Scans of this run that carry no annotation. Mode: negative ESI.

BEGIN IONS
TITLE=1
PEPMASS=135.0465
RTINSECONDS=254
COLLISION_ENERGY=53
135.046 100
99.927 59
END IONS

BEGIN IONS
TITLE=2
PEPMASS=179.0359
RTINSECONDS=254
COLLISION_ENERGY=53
179.036 36
135.047 100
89.041 16
72.071 12
END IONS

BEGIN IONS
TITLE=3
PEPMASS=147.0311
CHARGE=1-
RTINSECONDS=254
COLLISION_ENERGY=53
105.998 76
105.267 74
90.562 75
90.388 100
84.376 65
83.375 76
76.587 75
61.496 57
55.622 66
53.574 66
END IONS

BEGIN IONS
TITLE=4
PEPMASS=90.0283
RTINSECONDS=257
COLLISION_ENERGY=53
90.028 100
85.722 3
55.941 3
53.972 3
53.483 3
53.098 3
END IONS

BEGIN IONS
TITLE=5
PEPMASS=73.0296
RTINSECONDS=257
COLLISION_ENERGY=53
73.030 100
71.749 19
END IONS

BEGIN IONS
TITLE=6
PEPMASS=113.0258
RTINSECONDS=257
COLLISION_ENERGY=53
109.756 27
104.739 35
92.565 24
92.279 28
75.667 24
69.035 47
68.996 100
67.019 29
60.466 22
56.142 25
55.364 20
50.725 20
END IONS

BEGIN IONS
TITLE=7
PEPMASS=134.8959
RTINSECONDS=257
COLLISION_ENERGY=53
134.896 100
115.022 37
114.112 28
99.927 70
91.973 35
89.025 56
80.998 32
END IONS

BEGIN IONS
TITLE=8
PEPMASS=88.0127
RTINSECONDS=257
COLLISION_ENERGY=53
75.200 93
68.903 86
66.339 100
64.973 92
58.392 89
56.180 87
END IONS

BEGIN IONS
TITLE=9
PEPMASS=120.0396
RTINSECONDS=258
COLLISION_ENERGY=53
120.040 100
91.978 59
91.972 68
61.988 73
END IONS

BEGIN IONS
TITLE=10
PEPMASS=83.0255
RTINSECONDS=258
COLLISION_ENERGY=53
83.026 100
81.094 38
75.018 34
58.986 40
END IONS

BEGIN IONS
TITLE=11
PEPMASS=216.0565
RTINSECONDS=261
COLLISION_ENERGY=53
216.057 92
114.026 100
80.033 15
66.968 15
57.087 15
END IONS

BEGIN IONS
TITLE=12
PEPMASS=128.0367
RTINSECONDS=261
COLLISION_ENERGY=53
128.037 100
93.978 22
91.975 56
69.380 20
66.863 21
53.156 22
END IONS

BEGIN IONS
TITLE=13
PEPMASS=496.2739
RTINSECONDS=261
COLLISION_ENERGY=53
496.271 95
351.073 16
190.027 16
81.045 15
79.958 100
58.017 15
END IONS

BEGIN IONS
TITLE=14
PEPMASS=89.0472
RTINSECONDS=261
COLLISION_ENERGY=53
87.009 84
71.014 100
END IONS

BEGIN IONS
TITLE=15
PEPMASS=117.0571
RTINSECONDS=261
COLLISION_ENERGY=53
117.057 47
99.927 44
73.030 100
END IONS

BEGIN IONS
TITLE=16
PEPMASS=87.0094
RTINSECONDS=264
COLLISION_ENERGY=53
87.009 100
83.645 8
58.436 8
55.986 7
END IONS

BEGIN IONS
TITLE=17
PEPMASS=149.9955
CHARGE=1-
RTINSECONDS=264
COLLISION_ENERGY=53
138.209 71
111.514 80
91.350 74
84.512 100
80.306 65
END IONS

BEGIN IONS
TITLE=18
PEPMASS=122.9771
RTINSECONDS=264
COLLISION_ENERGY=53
122.977 36
99.043 5
94.982 24
79.958 100
END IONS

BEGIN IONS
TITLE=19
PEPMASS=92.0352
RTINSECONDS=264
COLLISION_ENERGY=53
92.035 100
88.353 24
82.108 24
73.559 20
60.608 19
60.171 19
59.496 19
53.971 19
END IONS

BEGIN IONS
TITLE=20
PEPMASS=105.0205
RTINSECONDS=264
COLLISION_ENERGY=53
105.020 100
91.972 46
76.077 18
72.993 29
END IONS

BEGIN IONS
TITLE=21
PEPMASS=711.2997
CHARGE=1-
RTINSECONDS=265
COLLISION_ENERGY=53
498.291 62
286.025 17
91.974 53
80.966 24
79.958 100
77.993 13
END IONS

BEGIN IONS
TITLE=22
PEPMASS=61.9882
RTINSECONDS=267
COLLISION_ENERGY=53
61.988 100
END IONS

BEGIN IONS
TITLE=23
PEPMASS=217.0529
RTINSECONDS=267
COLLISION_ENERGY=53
217.053 5
137.026 41
115.022 11
93.035 100
65.040 10
END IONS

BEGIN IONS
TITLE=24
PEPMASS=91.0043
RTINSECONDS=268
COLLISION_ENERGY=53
75.443 95
73.502 100
62.339 85
END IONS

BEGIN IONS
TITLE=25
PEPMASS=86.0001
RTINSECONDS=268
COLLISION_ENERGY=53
86.000 100
75.284 23
71.168 21
65.727 26
54.771 18
54.239 19
END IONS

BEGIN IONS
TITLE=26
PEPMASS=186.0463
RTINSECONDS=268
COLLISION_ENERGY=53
186.046 71
154.040 18
114.026 100
91.973 29
END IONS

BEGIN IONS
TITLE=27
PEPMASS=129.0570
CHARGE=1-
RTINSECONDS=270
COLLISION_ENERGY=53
91.973 100
85.030 70
81.477 61
75.541 53
57.496 51
END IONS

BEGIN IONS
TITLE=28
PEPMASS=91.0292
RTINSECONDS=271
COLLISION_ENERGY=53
91.029 100
79.029 15
64.879 14
56.759 15
53.113 13
END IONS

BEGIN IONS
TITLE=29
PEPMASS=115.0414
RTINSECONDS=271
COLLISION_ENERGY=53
110.668 100
102.004 87
92.283 94
76.478 92
57.388 83
56.454 82
56.355 79
END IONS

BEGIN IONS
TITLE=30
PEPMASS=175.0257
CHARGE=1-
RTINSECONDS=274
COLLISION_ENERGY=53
167.409 77
147.823 66
146.047 100
78.590 64
69.443 60
69.118 64
67.377 63
59.925 60
END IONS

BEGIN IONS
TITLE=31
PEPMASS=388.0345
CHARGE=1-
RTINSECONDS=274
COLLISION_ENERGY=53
268.211 54
163.845 53
91.975 100
75.072 48
71.095 45
50.955 57
END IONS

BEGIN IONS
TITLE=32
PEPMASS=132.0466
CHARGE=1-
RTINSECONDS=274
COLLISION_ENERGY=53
132.047 45
91.975 100
76.109 30
58.016 27
END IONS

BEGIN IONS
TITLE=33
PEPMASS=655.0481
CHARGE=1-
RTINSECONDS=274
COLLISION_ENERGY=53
448.137 50
412.053 48
187.198 42
91.977 72
91.972 51
79.958 100
60.963 46
55.001 39
END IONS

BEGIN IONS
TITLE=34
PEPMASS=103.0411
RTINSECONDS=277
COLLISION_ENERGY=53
103.041 76
73.030 41
71.035 30
59.014 100
57.034 59
END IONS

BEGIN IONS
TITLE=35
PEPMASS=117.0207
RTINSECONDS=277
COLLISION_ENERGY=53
99.927 49
73.030 100
END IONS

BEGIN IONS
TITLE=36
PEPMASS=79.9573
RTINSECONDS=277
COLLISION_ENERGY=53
79.958 100
53.207 3
END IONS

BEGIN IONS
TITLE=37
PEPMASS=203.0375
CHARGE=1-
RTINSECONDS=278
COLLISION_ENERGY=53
203.038 53
133.088 15
115.022 100
66.064 14
51.926 11
END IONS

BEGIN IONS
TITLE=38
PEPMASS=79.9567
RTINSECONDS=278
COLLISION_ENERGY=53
79.958 100
END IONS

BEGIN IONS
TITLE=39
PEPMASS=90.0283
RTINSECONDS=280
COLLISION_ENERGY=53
90.028 100
80.335 3
73.358 3
72.017 3
62.493 3
58.963 3
END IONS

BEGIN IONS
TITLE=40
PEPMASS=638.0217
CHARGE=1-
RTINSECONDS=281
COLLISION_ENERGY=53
453.129 100
157.037 76
79.958 99
55.628 66
54.837 82
50.884 63
END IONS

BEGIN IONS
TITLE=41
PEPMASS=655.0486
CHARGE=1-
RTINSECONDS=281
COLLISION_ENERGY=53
385.747 96
277.251 100
128.084 85
118.140 98
59.956 68
58.922 67
END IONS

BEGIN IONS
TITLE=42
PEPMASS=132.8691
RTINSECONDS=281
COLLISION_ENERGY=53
132.869 100
97.229 27
79.826 26
57.235 23
55.495 27
54.962 26
END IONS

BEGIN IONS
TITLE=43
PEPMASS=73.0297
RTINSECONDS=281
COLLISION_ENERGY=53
73.030 100
69.936 36
67.639 34
54.924 34
END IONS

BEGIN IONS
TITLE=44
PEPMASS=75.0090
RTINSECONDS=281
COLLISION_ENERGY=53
75.009 100
72.241 36
69.906 34
67.163 34
57.387 46
END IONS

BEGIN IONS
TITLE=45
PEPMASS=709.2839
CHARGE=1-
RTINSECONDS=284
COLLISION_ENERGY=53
538.522 18
212.003 21
208.242 15
184.047 17
149.839 18
91.973 24
80.966 27
79.958 100
END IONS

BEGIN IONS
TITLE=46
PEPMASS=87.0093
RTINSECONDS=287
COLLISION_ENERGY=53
87.009 100
75.551 7
74.813 8
70.492 8
69.260 8
64.106 8
57.625 8
56.950 8
END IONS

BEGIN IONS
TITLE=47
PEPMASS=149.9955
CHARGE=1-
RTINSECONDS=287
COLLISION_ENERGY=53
149.996 100
106.006 60
71.112 46
END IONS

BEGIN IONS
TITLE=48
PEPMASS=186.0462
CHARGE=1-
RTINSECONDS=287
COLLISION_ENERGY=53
158.714 12
146.937 11
115.022 100
52.340 10
END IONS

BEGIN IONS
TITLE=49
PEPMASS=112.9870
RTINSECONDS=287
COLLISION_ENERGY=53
97.793 24
88.212 23
86.833 26
81.703 22
73.379 21
69.035 39
68.996 100
62.621 24
59.535 24
53.049 22
END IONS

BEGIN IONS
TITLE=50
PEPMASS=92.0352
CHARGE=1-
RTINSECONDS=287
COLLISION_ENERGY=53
92.035 100
79.415 25
77.379 28
67.980 27
63.541 21
60.162 23
END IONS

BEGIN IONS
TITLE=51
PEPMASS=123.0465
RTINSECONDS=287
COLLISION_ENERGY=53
123.046 16
108.023 17
94.982 20
79.958 100
END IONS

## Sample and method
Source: Rattus norvegicus
Instrument: Thermo Q Exactive Orbitrap
Study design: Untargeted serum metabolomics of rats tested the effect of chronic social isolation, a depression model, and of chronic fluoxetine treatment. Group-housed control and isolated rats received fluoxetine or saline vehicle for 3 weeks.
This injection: treatment: fluoxetine; dose: 15 mg/kg/day; material: serum; time: 3 weeks treatment; health: chronic social isolation (depression model)
Dataset: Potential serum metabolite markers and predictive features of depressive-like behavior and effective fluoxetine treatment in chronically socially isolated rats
